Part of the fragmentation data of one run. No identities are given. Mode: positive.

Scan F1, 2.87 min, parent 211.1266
70.0315:541, 72.0113:41, 81.0124:104, 82.0199:33, 83.0294:201, 86.0655:93, 92.9909:26, 93.0143:257, 95.0296:84, 98.0299:324, 99.0351:31, 110.0431:999, 111.0454:56, 112.0614:37, 114.0639:148, 121.0515:24, 126.0555:25, 127.0621:48, 130.9390:34, 132.9310:24, 137.0495:27, 138.1031:307, 141.0809:33, 150.9434:36, 152.0489:45, 153.0438:56, 154.0507:490, 156.0534:93, 157.0566:30, 162.0799:93, 163.0769:25, 166.1017:41, 183.1286:113, 194.1019:39, 207.1073:25, 211.1257:334

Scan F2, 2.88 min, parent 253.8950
70.0316:222, 83.0278:44, 84.0501:312, 86.0660:44, 93.0145:65, 95.0292:73, 98.9469:130, 110.0437:999, 111.0458:43, 112.0579:62, 116.9585:73, 129.0772:190, 132.9342:69, 134.9711:52, 142.9288:30, 148.0629:26, 148.9886:25, 149.0835:28, 149.9377:24, 150.9453:71, 152.9817:28, 155.9519:100, 156.0536:334, 162.0848:25, 167.0959:48, 173.9647:35, 176.0970:128, 183.1276:65, 195.0955:38, 197.1117:29, 217.0891:33, 221.1220:36, 231.1084:256, 232.1122:35, 238.1471:27, 249.1197:41

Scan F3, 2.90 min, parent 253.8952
70.0326:255, 81.0121:42, 83.0295:117, 84.0508:228, 86.0647:53, 93.0151:60, 98.9459:127, 110.0433:999, 111.0469:126, 112.0586:88, 116.9579:35, 129.0767:200, 130.9748:45, 132.9323:111, 134.9695:39, 142.9287:36, 148.9862:31, 150.9455:122, 156.0539:423, 157.0634:33, 162.0808:31, 173.9619:72, 176.0983:133, 183.1264:47, 190.0773:33, 191.9521:31, 192.9410:34, 195.0646:42, 195.0928:66, 197.1090:48, 221.1213:59, 231.1084:295, 235.1041:40, 236.1041:33, 238.1510:35, 249.1200:71

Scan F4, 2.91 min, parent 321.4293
70.0319:224, 84.0122:103, 84.0489:281, 86.0666:129, 110.0434:999, 111.0431:83, 112.0574:45, 116.0433:48, 120.0547:84, 122.0435:40, 129.0758:189, 130.0252:114, 130.9758:61, 152.1217:72, 153.1182:49, 155.0734:90, 156.0534:75, 166.0392:108, 169.0389:41, 176.0958:93, 183.1285:68, 196.9925:78, 211.1255:47, 215.0050:48, 221.1227:106, 231.1074:625, 232.1091:126, 235.1025:89, 249.0842:58, 249.1209:69, 253.1496:45, 266.1121:90, 266.1425:42, 277.0674:65, 288.0965:58, 301.0345:63

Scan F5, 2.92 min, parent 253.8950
70.0315:347, 84.0490:273, 93.0143:65, 95.0296:64, 98.0324:38, 98.9460:194, 110.0434:999, 111.0458:102, 112.0612:86, 115.0602:62, 116.9594:82, 129.0771:112, 132.9327:130, 134.9722:38, 138.0401:36, 148.0639:33, 148.9515:34, 150.9443:88, 152.9821:38, 155.9488:62, 156.0552:429, 166.9597:32, 169.1165:32, 170.0044:28, 173.9632:31, 176.0980:113, 176.9710:29, 195.0914:28, 197.1088:84, 204.0921:29, 221.1235:53, 231.1061:200, 232.1074:40, 235.1051:46, 238.1487:34, 249.1208:57

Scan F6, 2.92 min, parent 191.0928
70.0325:139, 83.0296:86, 84.0503:147, 95.0281:75, 98.9479:192, 100.9612:58, 110.0433:984, 116.9586:70, 123.0174:69, 130.9763:171, 132.9325:59, 136.0618:58, 138.0410:999, 148.9889:236, 150.9498:52, 156.0535:69, 167.0029:86, 176.0964:56

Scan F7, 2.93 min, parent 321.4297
70.0318:234, 83.0279:49, 84.0136:224, 84.0495:379, 86.0662:115, 98.9484:43, 110.0436:999, 111.0471:87, 123.0654:44, 129.0769:218, 130.0229:78, 152.1218:53, 155.0610:67, 156.0548:70, 166.0413:80, 176.0981:136, 178.1162:40, 183.1302:135, 197.1454:65, 203.1073:50, 211.1266:77, 215.0066:64, 221.1227:78, 231.1083:685, 232.1102:112, 235.1050:122, 239.0293:44, 248.0991:55, 249.1205:206, 250.1226:56, 266.1126:75, 266.1494:49, 277.1272:46, 288.0960:64, 301.0338:71, 305.1243:81

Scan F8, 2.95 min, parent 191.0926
71.9188:59, 82.0209:61, 83.0294:49, 84.0504:213, 93.0157:166, 95.0320:62, 98.9457:214, 108.0274:66, 110.0432:999, 111.0456:75, 112.0483:73, 112.9632:79, 116.9581:79, 123.0202:100, 130.9763:237, 132.9334:75, 138.0419:930, 148.9478:50, 148.9866:158, 150.9458:54, 156.0538:176, 176.0970:67

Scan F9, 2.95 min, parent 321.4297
70.0318:250, 84.0139:98, 84.0496:445, 86.0658:124, 93.0138:56, 110.0433:999, 111.0467:63, 120.0529:69, 129.0766:162, 130.0254:173, 141.0801:42, 152.1210:56, 155.0668:80, 156.0538:63, 160.9675:56, 166.0402:73, 169.0383:51, 176.0983:116, 178.9824:43, 183.1283:142, 185.0813:40, 186.0654:51, 196.9935:67, 203.1095:52, 205.1251:57, 211.1239:47, 215.0050:71, 231.1071:619, 232.1132:144, 235.1020:81, 238.1482:65, 249.0812:48, 249.1178:114, 266.1108:118, 288.0981:63, 305.1273:77

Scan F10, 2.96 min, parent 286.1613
70.0318:131, 83.0286:54, 84.0499:29, 93.0152:45, 95.0313:36, 110.0435:999, 111.0455:58, 112.0594:70, 115.0587:56, 125.0458:21, 129.0770:30, 138.0416:68, 141.0795:33, 152.0470:101, 156.0540:437, 157.0574:26, 162.0810:129, 166.0394:59, 169.0761:98, 176.0966:36, 185.0830:83, 191.1083:24, 194.0724:29, 207.1060:118, 211.1014:486, 212.1043:31, 217.0918:105, 228.1284:115, 231.1077:103, 235.1036:287, 236.1065:32, 249.1301:25, 253.1151:58

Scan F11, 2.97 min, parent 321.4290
70.0322:188, 84.0122:184, 84.0497:298, 86.0649:91, 101.0419:53, 104.9636:50, 110.0433:999, 111.0445:40, 115.0601:40, 120.0545:93, 129.0775:228, 130.0236:125, 136.0520:43, 138.0405:47, 152.1211:66, 155.0687:80, 156.0539:73, 159.0685:43, 162.0805:52, 166.0385:55, 169.0420:46, 169.0768:55, 176.0985:74, 183.1295:59, 185.0825:41, 186.0690:41, 196.9938:47, 211.1238:49, 215.0021:69, 231.1081:773, 232.1105:112, 235.1051:87, 249.1192:134, 266.1104:41, 266.1468:45, 305.1239:42

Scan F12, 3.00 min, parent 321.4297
70.0314:278, 83.0301:41, 84.0133:181, 84.0494:334, 86.0660:106, 98.9459:50, 104.9632:49, 110.0430:999, 111.0425:41, 120.0547:56, 129.0775:189, 130.0250:189, 138.0419:72, 152.1184:68, 155.0641:69, 156.0533:65, 160.9698:72, 162.0812:57, 166.0382:58, 176.0975:175, 178.9826:89, 183.1297:107, 196.9955:57, 211.1252:76, 215.0074:68, 221.1248:100, 231.1075:896, 232.1055:100, 235.1042:75, 238.1484:41, 248.0980:43, 249.0874:67, 249.1173:203, 260.1053:40, 266.1114:51, 301.0321:60

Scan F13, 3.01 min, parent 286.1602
70.0316:165, 83.0284:55, 84.0509:30, 93.0153:49, 95.0298:39, 110.0434:999, 111.0461:48, 112.0592:54, 115.0599:42, 122.0443:25, 125.0449:30, 129.0753:25, 138.0416:60, 139.0467:24, 152.0469:79, 156.0541:440, 157.0587:26, 162.0796:113, 166.0394:81, 167.0705:26, 169.0777:87, 176.0951:33, 185.0832:101, 194.0735:34, 207.1066:119, 211.1009:480, 212.1037:39, 217.0900:65, 228.1289:108, 231.1076:98, 232.1075:25, 235.1024:269, 236.1054:45, 249.0803:27, 249.1300:38, 253.1149:29

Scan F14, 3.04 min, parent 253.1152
70.0320:181, 81.0123:35, 83.0239:45, 84.0497:220, 93.0143:117, 95.0307:55, 98.9459:291, 110.0431:999, 111.0458:71, 112.0606:50, 112.9621:46, 116.9580:137, 120.0554:39, 123.0679:32, 129.0772:134, 130.9755:136, 132.9334:110, 134.9573:43, 148.9896:120, 150.9439:80, 152.9827:36, 156.0546:203, 162.0818:55, 176.0969:93, 191.0039:80, 192.0981:40, 210.9548:32, 231.1081:173

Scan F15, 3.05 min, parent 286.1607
70.0312:139, 83.0282:63, 84.0491:33, 93.0140:50, 95.0298:34, 110.0435:999, 111.0462:65, 112.0592:50, 115.0603:48, 122.0449:27, 125.0460:23, 129.0783:45, 138.0411:48, 141.0788:40, 152.0459:66, 156.0537:431, 157.0580:24, 157.0878:23, 162.0806:102, 166.0387:61, 169.0771:67, 176.0985:24, 185.0828:54, 194.0723:34, 207.1065:91, 211.1017:472, 212.1054:44, 217.0902:95, 228.1288:101, 229.1350:33, 231.1065:106, 232.1084:23, 235.1030:233, 236.1064:36, 249.1281:23, 253.1154:49

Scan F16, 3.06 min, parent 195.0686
69.0108:30, 70.0316:47, 83.0292:97, 98.0311:40, 109.0118:55, 110.0435:319, 123.0166:188, 124.0860:24, 132.9318:39, 138.0417:999, 139.0441:34, 150.9452:56, 154.0504:61, 195.0689:244

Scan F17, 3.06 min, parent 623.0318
125.9660:38, 269.9239:54, 287.9353:48, 289.9316:71, 290.9148:46, 291.9261:41, 329.9485:43, 331.9436:132, 333.9417:40, 351.9501:93, 352.9357:37, 353.9477:55, 373.9559:40, 393.9640:232, 395.9595:40, 413.9697:142, 415.9662:135, 455.9827:197, 457.9782:66, 475.9897:227, 477.9855:372, 478.9809:41, 540.0037:999, 541.0069:102, 558.0154:323, 623.0314:823

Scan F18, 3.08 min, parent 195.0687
70.0316:70, 83.0291:92, 98.0314:34, 109.0117:52, 110.0435:341, 123.0168:185, 124.0863:27, 132.9330:48, 138.0418:999, 139.0447:47, 150.9462:49, 153.0427:22, 154.0506:55, 195.0688:246

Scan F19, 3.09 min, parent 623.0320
125.9657:42, 269.9222:52, 289.9310:78, 290.9145:45, 291.9269:36, 329.9487:54, 331.9441:132, 333.9394:41, 349.9551:39, 351.9504:98, 353.9467:51, 373.9568:43, 393.9632:214, 395.9591:41, 413.9704:150, 415.9663:151, 455.9814:193, 457.9778:66, 475.9894:232, 477.9849:370, 478.9874:40, 540.0037:999, 541.0051:90, 558.0150:352, 623.0311:898

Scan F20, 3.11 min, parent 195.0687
69.0108:23, 70.0316:60, 83.0290:109, 93.0158:28, 98.0313:46, 109.0118:65, 110.0435:373, 123.0166:176, 124.0863:28, 132.9336:44, 138.0417:999, 139.0446:50, 150.9449:40, 154.0502:65, 195.0686:252

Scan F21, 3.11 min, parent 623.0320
269.9229:40, 287.9345:45, 289.9309:61, 290.9158:37, 291.9269:43, 329.9482:47, 331.9437:135, 333.9394:35, 351.9518:73, 353.9465:51, 373.9561:39, 393.9637:220, 395.9587:47, 413.9703:142, 415.9660:120, 455.9818:192, 457.9767:56, 475.9897:217, 477.9850:373, 540.0040:999, 541.0056:86, 558.0146:324, 623.0313:781

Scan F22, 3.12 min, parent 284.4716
70.0314:150, 83.0288:47, 84.0490:23, 93.0150:38, 95.0301:43, 110.0436:999, 111.0457:56, 112.0598:54, 115.0596:65, 122.0454:24, 138.0417:51, 141.0778:45, 143.0575:21, 152.0480:56, 156.0541:578, 157.0576:39, 162.0811:115, 166.0396:93, 168.0935:28, 169.0776:102, 176.0979:23, 185.0840:90, 191.1091:21, 194.0732:31, 207.1055:122, 211.1013:588, 212.1038:64, 217.0918:106, 228.1290:160, 231.1095:69, 232.1046:24, 235.1030:326, 236.1039:59, 249.1290:34, 253.1148:104, 266.1571:32

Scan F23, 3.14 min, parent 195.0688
69.0112:29, 70.0317:73, 83.0289:97, 98.0308:38, 109.0120:52, 110.0435:361, 111.0280:31, 123.0167:186, 124.0860:26, 132.9337:43, 138.0416:999, 139.0444:46, 150.9459:65, 154.0503:69, 195.0687:259

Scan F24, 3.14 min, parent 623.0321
125.9654:44, 269.9232:46, 287.9358:49, 289.9308:80, 290.9161:46, 329.9478:41, 331.9435:119, 333.9407:41, 351.9501:99, 352.9341:36, 353.9460:47, 373.9567:45, 393.9636:236, 413.9700:137, 415.9661:134, 455.9826:190, 457.9796:61, 475.9888:228, 477.9850:384, 540.0035:999, 541.0048:78, 558.0145:323, 623.0309:824

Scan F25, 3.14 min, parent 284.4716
70.0313:131, 83.0285:55, 84.0493:28, 93.0144:54, 95.0304:21, 110.0435:999, 111.0465:38, 112.0596:51, 115.0593:57, 138.0424:52, 152.0475:59, 156.0542:501, 157.0574:45, 157.0847:20, 162.0807:81, 166.0385:74, 167.0713:20, 169.0777:97, 176.0977:27, 185.0833:90, 189.0932:22, 194.0722:40, 207.1067:100, 211.1012:497, 212.1052:49, 217.0907:81, 228.1288:145, 231.1079:45, 232.1060:26, 235.1034:290, 236.1048:39, 249.1320:36, 253.1144:63, 266.1598:29

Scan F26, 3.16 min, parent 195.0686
69.0119:37, 70.0315:56, 83.0288:114, 93.0145:30, 98.0307:45, 109.0115:42, 110.0437:367, 111.0285:20, 111.0459:26, 123.0166:203, 132.9330:58, 138.0417:999, 139.0443:36, 150.9455:34, 154.0515:44, 195.0681:239

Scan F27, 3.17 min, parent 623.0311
269.9229:47, 287.9351:51, 289.9305:89, 290.9148:42, 291.9267:41, 311.9356:41, 329.9472:57, 331.9430:127, 351.9503:88, 353.9482:49, 373.9550:46, 393.9637:245, 395.9604:38, 413.9699:161, 415.9659:153, 455.9824:227, 457.9781:62, 475.9888:222, 477.9854:370, 478.9824:38, 540.0034:999, 541.0059:99, 558.0148:336, 623.0309:892

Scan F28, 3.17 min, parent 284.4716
70.0315:148, 83.0287:30, 84.0503:33, 93.0150:57, 95.0301:38, 110.0435:999, 111.0466:65, 112.0594:51, 115.0589:39, 129.0775:40, 138.0417:53, 140.0580:23, 143.0563:22, 152.0477:62, 156.0537:517, 157.0572:24, 162.0804:97, 166.0399:98, 167.0692:23, 169.0780:71, 185.0833:105, 191.1082:26, 194.0735:25, 207.1068:127, 211.1012:523, 212.1035:70, 217.0915:91, 228.1290:156, 231.1088:65, 232.1065:21, 235.1027:307, 236.1067:45, 249.1291:35, 253.1146:63, 266.1585:22

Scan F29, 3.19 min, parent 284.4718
70.0317:160, 83.0290:28, 84.0500:22, 93.0147:58, 95.0304:49, 110.0434:999, 111.0464:64, 112.0596:60, 115.0604:47, 129.0759:29, 138.0421:45, 141.0781:26, 143.0558:22, 152.0480:78, 156.0540:518, 157.0549:40, 162.0802:118, 166.0392:64, 167.0717:21, 169.0770:89, 174.0827:21, 176.0979:22, 185.0825:94, 191.1089:26, 194.0742:32, 207.1060:97, 211.1012:557, 212.1040:60, 217.0913:49, 228.1292:158, 231.1078:56, 235.1030:317, 236.1061:44, 249.1289:28, 253.1151:78, 266.1546:29

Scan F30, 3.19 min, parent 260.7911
70.0316:215, 83.0292:37, 84.0498:51, 93.0152:42, 95.0307:54, 98.9457:643, 104.0367:57, 110.0432:999, 111.0494:105, 112.0603:62, 116.9585:245, 130.9766:39, 134.9719:138, 138.0410:56, 139.0734:40, 140.0594:53, 152.9864:43, 156.0541:570, 157.0553:35, 157.0870:41, 158.9744:95, 162.0803:186, 163.0831:38, 166.0405:68, 174.0821:53, 176.9866:58, 189.0923:36, 194.9986:102, 195.0674:39, 207.1068:107, 217.0915:136, 232.1061:37, 235.1023:321, 236.1075:36, 249.1308:69, 253.1151:50

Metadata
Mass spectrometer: impact HD
Run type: pooled QC
Dataset: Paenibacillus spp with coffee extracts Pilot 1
